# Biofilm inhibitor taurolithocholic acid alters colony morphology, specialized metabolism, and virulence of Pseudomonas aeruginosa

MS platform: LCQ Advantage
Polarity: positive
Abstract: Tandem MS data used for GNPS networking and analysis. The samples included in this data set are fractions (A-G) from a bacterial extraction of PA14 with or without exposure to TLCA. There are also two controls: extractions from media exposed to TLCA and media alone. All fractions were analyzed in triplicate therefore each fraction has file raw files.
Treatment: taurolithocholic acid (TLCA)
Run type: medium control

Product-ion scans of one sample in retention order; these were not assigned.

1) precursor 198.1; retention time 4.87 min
strong (>30%): 85.9 112.9 153.5 165.6 179.6 197.8
medium (5-30%): 61.6 98.6 110.1 113.9 138.9 167.7 168.8 169.9 170.7 182.6 183.5
weak (<5%): 162.7

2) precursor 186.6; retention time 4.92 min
strong (>30%): 168.5
medium (5-30%): 70.4 98.6 153.2 154.4 156.6 167.1 169.4 171.2 172.6 174.8
weak (<5%): 101.7 127.0 186.8

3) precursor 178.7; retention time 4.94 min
strong (>30%): 104.7 159.6 160.6
medium (5-30%): 117.0 118.7 132.9 146.1 146.7 148.7 149.8 150.8 164.6 179.0
weak (<5%): 108.6 113.0 134.7 163.6 167.4

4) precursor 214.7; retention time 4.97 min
strong (>30%): 157.7 196.5 214.8
medium (5-30%): 126.7 140.6 144.4 156.8 158.5 168.8 182.3 183.0 185.9 186.7 188.3 199.7
weak (<5%): 195.2 211.1

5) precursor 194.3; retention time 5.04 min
strong (>30%): 161.5 179.5
medium (5-30%): 147.5 153.0 166.7 175.2 176.6 192.8
weak (<5%): 71.2 118.8 132.8 149.3 150.7 178.6

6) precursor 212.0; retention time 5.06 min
strong (>30%): 61.7 94.7 100.7 148.9 149.8 166.9 174.7 193.8
medium (5-30%): 85.8 94.0 122.4 153.0 155.8 156.8 167.9 182.7 192.7 211.8

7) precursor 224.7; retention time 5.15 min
strong (>30%): 95.8 98.8 178.6 180.8 196.6 198.8 206.9 224.8
medium (5-30%): 85.9 146.9 154.6 164.9 176.6 177.7 188.7 195.0 209.6 210.6

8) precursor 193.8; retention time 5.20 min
strong (>30%): 161.5 179.6
medium (5-30%): 58.4 116.5 134.7 174.9 176.7 191.5
weak (<5%): 106.6 123.6 130.0 193.6

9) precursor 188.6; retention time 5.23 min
strong (>30%): 170.8
medium (5-30%): 99.8 114.8 126.7 144.7 152.7 155.8 170.1 172.0
weak (<5%): 158.1

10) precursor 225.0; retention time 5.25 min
strong (>30%): 180.9
medium (5-30%): 124.9 151.6 162.8 178.8 196.8 206.6 207.2 210.4 225.0
weak (<5%): 126.7 128.4 188.7 207.8 222.7

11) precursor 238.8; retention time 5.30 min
strong (>30%): 162.8
medium (5-30%): 104.7 177.8 192.7 219.8 220.8 224.5
weak (<5%): 168.1 190.8 191.8 209.6

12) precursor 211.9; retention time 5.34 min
strong (>30%): 148.9 149.9 192.9
medium (5-30%): 95.3 135.0 148.2 150.8 156.6 166.6 169.4 170.5 182.6 184.0 190.4 193.7 194.6 195.2 199.3
